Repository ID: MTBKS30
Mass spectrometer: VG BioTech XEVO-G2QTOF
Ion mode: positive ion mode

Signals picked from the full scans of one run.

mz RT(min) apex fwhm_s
130.966 0.39 1.0e3 28
110.008 0.73 4.6e4 5
223.989 0.73 2.1e4 5
200.973 0.73 2.0e4 5
128.019 0.73 1.9e4 5
151.035 0.73 1.3e4 6
111.009 0.73 7.7e3 5
182.962 0.73 7.4e3 5
112.006 0.73 6.8e3 5
224.990 0.73 6.2e3 5
201.974 0.73 6.2e3 5
132.998 0.73 3.6e3 5
114.987 0.73 3.3e3 5
384.926 0.73 2.8e3 5
184.960 0.73 2.7e3 5
86.992 0.73 2.6e3 5
183.964 0.73 2.1e3 5
218.983 0.73 1.9e3 5
105.003 0.73 1.4e3 6
544.731 0.81 4.9e3 4
104.106 0.85 6.9e3 4
173.128 0.86 3.7e3 4
176.092 0.86 2.9e3 4
174.894 0.86 2.7e3 4
304.151 0.86 2.1e3 3
130.050 0.88 1.1e4 5
148.060 0.88 1.1e4 4
184.073 0.88 5.2e3 5
120.065 0.88 2.3e3 4
159.076 0.88 2.0e3 4
279.048 0.88 1.9e3 5
102.054 0.88 1.4e3 12
98.984 0.89 2.9e3 5
118.086 0.89 2.4e3 11
247.058 0.89 8.8e2 7
116.070 0.93 1.9e4 5
157.049 0.93 3.1e3 6
139.038 0.93 2.9e3 7
111.044 0.93 2.6e3 6
263.016 0.93 2.0e3 5
203.048 0.93 1.6e3 5
146.117 0.93 1.2e3 5
381.079 0.95 1.8e4 9
129.054 0.95 2.7e3 6
70.065 0.95 2.3e3 5
187.107 0.95 1.6e3 4
127.039 0.95 1.4e3 7
144.101 0.95 1.2e3 5
543.133 0.95 1.2e3 6
128.106 0.97 1.9e4 5
244.081 0.97 1.8e4 5
262.092 0.97 1.6e4 5
264.107 0.97 1.5e4 5
246.096 0.97 1.2e4 5
84.044 0.97 6.3e3 5
442.155 0.97 5.0e3 5
523.177 0.97 4.6e3 5
82.028 0.97 4.6e3 5
100.039 0.97 2.7e3 5
343.114 0.97 2.4e3 5
302.063 0.99 3.6e3 7
142.122 1.05 2.1e4 10
160.060 1.09 1.3e3 5
188.091 1.21 1.3e3 8
128.106 1.29 1.7e4 4
70.065 1.29 1.6e3 4
160.059 1.29 8.5e2 6
576.092 1.34 1.1e3 6
244.081 1.35 1.3e4 7
262.092 1.35 1.2e4 7
523.178 1.35 8.1e3 6
442.155 1.35 4.8e3 7
343.114 1.35 4.0e3 6
82.028 1.35 3.1e3 7
100.039 1.35 2.0e3 7
300.048 1.35 1.9e3 6
226.071 1.35 1.7e3 6
345.128 1.37 2.2e3 7
264.107 1.43 1.0e4 8
246.097 1.43 7.1e3 8
84.044 1.43 4.8e3 8
302.063 1.43 3.2e3 9
347.145 1.43 2.8e3 6
129.018 1.51 1.6e3 8
139.002 1.52 1.2e3 6
188.091 1.60 2.0e3 11
160.107 1.60 1.6e3 9
142.122 1.74 4.8e4 6
332.135 1.74 1.4e3 4
182.081 1.77 1.4e3 6
241.154 1.79 1.4e3 8
170.045 1.80 1.4e3 6
121.064 1.81 6.8e4 6
138.091 1.81 1.3e4 6
132.101 1.88 5.9e3 6
86.096 1.88 1.4e3 7
181.049 1.88 1.3e3 5
186.076 1.91 1.8e3 6
143.034 1.92 2.0e3 5
200.164 1.92 1.2e3 4
198.148 1.94 1.1e3 4
140.107 1.94 1.0e3 5
229.155 1.96 1.5e3 5
188.092 1.97 1.5e4 4
197.081 1.98 1.4e3 4
211.059 2.01 1.4e3 5
180.088 2.01 1.1e3 4
163.039 2.01 9.3e2 6
221.092 2.02 3.0e3 4
175.086 2.02 1.6e3 4
151.075 2.05 2.8e4 4
168.102 2.05 7.3e3 4
116.070 2.07 1.0e3 4
181.050 2.10 1.3e3 5
342.141 2.10 1.6e3 5
88.112 2.15 1.3e3 4
163.038 2.18 1.5e3 5
139.038 2.19 1.2e3 2
413.191 2.21 8.5e2 3
368.100 2.21 2.2e3 4
251.139 2.22 2.1e3 3
206.048 2.23 1.1e3 3
206.047 2.23 9.8e2 4
166.085 2.28 1.7e4 4
120.080 2.28 1.0e4 4
542.221 2.29 1.2e3 3
150.090 2.29 9.8e2 4
197.080 2.33 7.2e3 5
188.035 2.33 1.2e3 4
165.053 2.33 1.1e3 4
415.098 2.34 1.2e3 4
137.059 2.35 9.4e2 3
603.215 2.35 9.3e2 6
676.244 2.38 2.9e3 3
279.133 2.40 1.0e3 5
220.117 2.42 4.0e3 4
155.033 2.42 1.8e3 5
137.022 2.42 8.3e2 4
251.138 2.43 2.3e4 4
355.148 2.46 1.4e3 4
481.203 2.47 1.6e3 4
660.251 2.47 8.5e2 2
249.122 2.49 1.7e3 6
676.247 2.51 1.1e3 4
235.144 2.52 9.8e2 4
397.196 2.53 4.5e3 3
206.044 2.55 1.0e3 3
180.101 2.55 2.2e3 5
660.251 2.55 1.3e3 5
438.139 2.56 1.1e3 4
105.069 2.58 2.3e3 4
122.096 2.58 1.7e3 4
158.960 2.62 1.1e3 10
182.117 2.64 1.2e3 4
165.090 2.64 3.9e3 4
179.032 2.65 1.1e3 5
178.049 2.67 1.9e3 3
298.095 2.67 1.1e3 4
265.154 2.68 1.3e4 6
183.065 2.68 1.6e3 6
1117.213 2.68 1.1e3 6
177.054 2.68 1.0e3 6
193.133 2.68 8.9e2 4
163.038 2.70 9.1e4 6
355.102 2.70 1.6e4 6
239.095 2.70 2.6e3 7
393.058 2.70 2.1e3 6
181.049 2.70 2.1e3 7
353.086 2.70 1.1e3 7
325.093 2.70 9.0e2 7
448.195 2.72 2.0e3 5
288.171 2.72 9.1e2 6
346.133 2.72 9.1e2 7
287.117 2.72 8.3e2 5
660.179 2.76 1.0e3 6
188.070 2.79 4.5e4 4
205.097 2.79 2.1e4 4
573.268 2.79 1.8e3 3
146.059 2.79 1.4e3 4
135.080 2.81 2.7e5 6
152.107 2.81 2.8e4 7
520.277 2.81 3.6e3 4
135.288 2.81 1.5e3 3
105.070 2.83 1.1e3 6
319.151 2.90 5.0e3 5
265.153 2.90 2.3e3 5
773.212 2.94 7.6e3 4
137.058 2.94 9.4e2 4
235.144 2.98 1.5e3 5
502.256 3.02 4.1e3 4
147.044 3.03 4.3e3 4
757.222 3.05 2.3e4 4
472.245 3.05 3.6e3 4
449.107 3.05 2.0e3 4
193.049 3.05 1.3e3 4
181.050 3.07 1.3e3 7
163.039 3.09 8.2e4 6
355.103 3.09 4.0e4 6
559.111 3.09 5.0e3 4
393.060 3.09 3.2e3 6
175.147 3.09 1.1e3 6
353.088 3.10 2.5e3 6
498.198 3.10 9.5e2 6
474.263 3.15 3.0e3 5
219.148 3.15 1.4e3 5
165.054 3.15 1.4e3 7
468.215 3.15 1.2e3 5
757.220 3.17 3.2e4 5
209.117 3.21 3.4e3 8
177.054 3.22 3.2e4 6
407.074 3.22 8.6e2 4
450.215 3.24 3.5e3 5
441.116 3.28 5.8e3 6
408.181 3.28 4.3e3 5
295.103 3.28 3.3e3 7
448.218 3.28 2.7e3 5
259.083 3.28 1.3e3 4
456.069 3.28 1.2e3 6
420.186 3.30 3.1e3 10
195.065 3.31 2.4e3 9
638.264 3.31 1.4e3 8
472.240 3.31 1.2e3 6
640.279 3.33 1.4e3 4
248.091 3.34 2.3e3 4
227.127 3.35 2.9e3 6
427.136 3.35 1.3e3 5
175.147 3.36 9.8e2 4
191.106 3.36 9.3e2 14
624.284 3.38 4.3e3 5
504.270 3.38 4.2e3 5
502.255 3.38 2.5e3 6
606.276 3.38 2.0e3 5
163.038 3.41 1.1e4 5
209.154 3.41 1.8e3 4
470.226 3.41 1.4e3 4
179.033 3.41 1.3e3 5
355.101 3.41 1.2e3 4
353.086 3.41 9.2e2 5
193.049 3.41 8.6e2 5
500.237 3.44 1.1e3 6
500.245 3.44 8.8e2 5
329.109 3.46 1.0e3 4
219.175 3.46 9.7e2 4
387.200 3.47 1.3e3 4
207.138 3.48 1.1e4 3
425.157 3.48 1.1e3 3
189.127 3.48 1.0e3 3
421.149 3.48 1.7e3 2
329.104 3.48 1.3e3 2
149.095 3.48 8.7e2 3
240.160 3.50 1.0e3 6
339.108 3.51 9.7e2 4
147.043 3.51 1.8e3 3
233.085 3.51 9.9e2 4
197.117 3.52 8.8e2 5
464.175 3.58 8.8e2 3
235.180 3.59 3.1e4 6
485.106 3.59 3.3e3 4
153.054 3.59 2.2e3 4
209.116 3.59 1.1e3 5
492.207 3.59 1.1e3 3
640.278 3.60 1.3e3 3
434.217 3.61 1.0e3 4
219.175 3.63 1.2e3 6
688.263 3.63 1.1e3 4
240.159 3.64 1.3e3 4
500.255 3.64 8.9e2 5
201.163 3.65 1.6e3 4
706.271 3.66 1.8e3 4
177.054 3.69 1.5e3 6
434.201 3.71 7.9e3 5
455.132 3.71 5.8e3 3
462.233 3.71 2.2e3 3
499.257 3.73 1.2e3 8
625.380 3.74 1.6e3 4
543.227 3.74 1.6e3 7
219.149 3.75 4.9e3 4
543.234 3.75 1.0e3 9
295.102 3.78 1.1e4 6
412.218 3.78 1.1e4 5
433.147 3.78 9.9e3 5
265.092 3.78 4.5e3 5
263.150 3.78 3.9e3 6
440.248 3.78 3.5e3 6
395.191 3.78 3.5e3 5
689.288 3.78 2.7e3 5
789.375 3.78 2.3e3 6
247.082 3.78 1.9e3 5
619.244 3.78 1.8e3 6
163.059 3.78 1.7e3 5
133.048 3.78 1.5e3 5
145.049 3.78 1.5e3 6
127.038 3.78 1.4e3 5
241.070 3.78 1.4e3 6
229.071 3.78 1.4e3 6
97.028 3.78 1.3e3 6
620.245 3.78 1.3e3 6
457.157 3.78 1.1e3 3
557.247 3.78 1.1e3 6
211.060 3.78 1.0e3 6
174.076 3.78 1.0e3 6
502.292 3.80 2.0e4 6
259.082 3.80 3.2e3 6
147.043 3.80 1.3e3 4
224.164 3.85 2.1e4 5
177.053 3.85 1.1e3 13
135.116 3.86 1.5e3 4
153.127 3.86 9.0e2 4
500.276 3.87 3.1e3 4
624.286 3.88 5.0e3 4
606.273 3.88 3.3e3 4
422.199 3.88 3.2e3 6
327.090 3.88 9.8e2 10
501.274 3.88 9.1e2 4
611.162 3.92 3.9e4 5
303.050 3.92 1.6e4 5
412.217 3.92 4.6e3 5
433.146 3.92 4.1e3 5
314.138 3.92 4.0e3 5
440.250 3.92 3.6e3 5
466.106 3.92 2.4e3 6
295.103 3.92 2.0e3 6
608.289 3.92 1.4e3 6
449.110 3.92 1.4e3 6
626.304 3.92 8.7e2 6
185.079 3.96 1.6e3 8
139.075 3.96 1.2e3 7
139.073 3.97 1.0e3 6
185.081 3.98 1.3e3 7
344.148 4.00 1.9e3 3
206.080 4.00 1.7e3 3
459.311 4.03 9.5e2 3
375.183 4.04 1.2e3 3
158.960 4.05 8.3e2 10
752.336 4.06 9.1e2 6
467.228 4.06 1.5e3 6
201.163 4.06 8.5e2 14
377.319 4.08 3.1e3 5
413.341 4.08 3.0e3 5
395.329 4.08 3.0e3 5
329.248 4.08 2.9e3 4
591.391 4.08 2.9e3 5
311.237 4.08 2.9e3 5
411.325 4.08 2.8e3 4
555.370 4.08 2.7e3 4
753.440 4.08 2.0e3 5
303.050 4.08 1.5e3 5
915.491 4.08 1.2e3 5
287.054 4.12 2.8e3 5
573.383 4.12 2.2e3 5
226.180 4.12 1.7e3 5
393.314 4.12 1.4e3 5
753.328 4.12 1.1e3 5
287.202 4.12 8.6e2 5
624.285 4.16 2.1e3 5
606.272 4.17 3.0e3 5
608.286 4.17 1.8e3 3
595.167 4.20 3.6e4 4
287.055 4.20 1.7e4 4
449.108 4.20 1.3e4 4
433.113 4.20 8.7e2 2
625.181 4.24 1.6e3 6
609.293 4.24 8.4e2 8
463.328 4.26 1.2e3 7
441.301 4.26 8.8e2 8
583.220 4.28 6.6e3 5
185.080 4.28 3.4e3 5
139.075 4.28 2.2e3 5
167.070 4.28 1.5e3 5
603.351 4.28 9.0e2 7
592.294 4.29 3.0e3 6
209.153 4.29 2.8e3 5
528.223 4.29 1.4e3 4
610.304 4.31 1.2e3 6
303.122 4.32 2.7e3 7
619.349 4.32 1.6e3 3
526.206 4.32 1.5e3 7
253.178 4.32 1.0e3 3
624.282 4.34 1.6e3 6
606.272 4.34 1.3e3 6
404.187 4.34 8.7e2 5
177.053 4.34 8.5e2 7
562.192 4.37 9.4e3 4
585.237 4.37 3.3e3 5
169.085 4.37 3.0e3 5
592.202 4.37 2.5e3 4
191.142 4.37 2.0e3 4
469.256 4.37 2.0e3 5
133.102 4.37 1.4e3 5
487.272 4.37 1.1e3 5
567.224 4.37 1.0e3 7
314.139 4.39 2.4e3 5
626.300 4.40 4.5e3 6
209.154 4.44 1.6e3 3
593.300 4.49 9.3e2 7
211.168 4.53 2.2e3 5
594.304 4.53 1.3e3 5
193.157 4.53 1.2e3 5
562.194 4.55 2.8e3 6
624.284 4.58 4.9e4 6
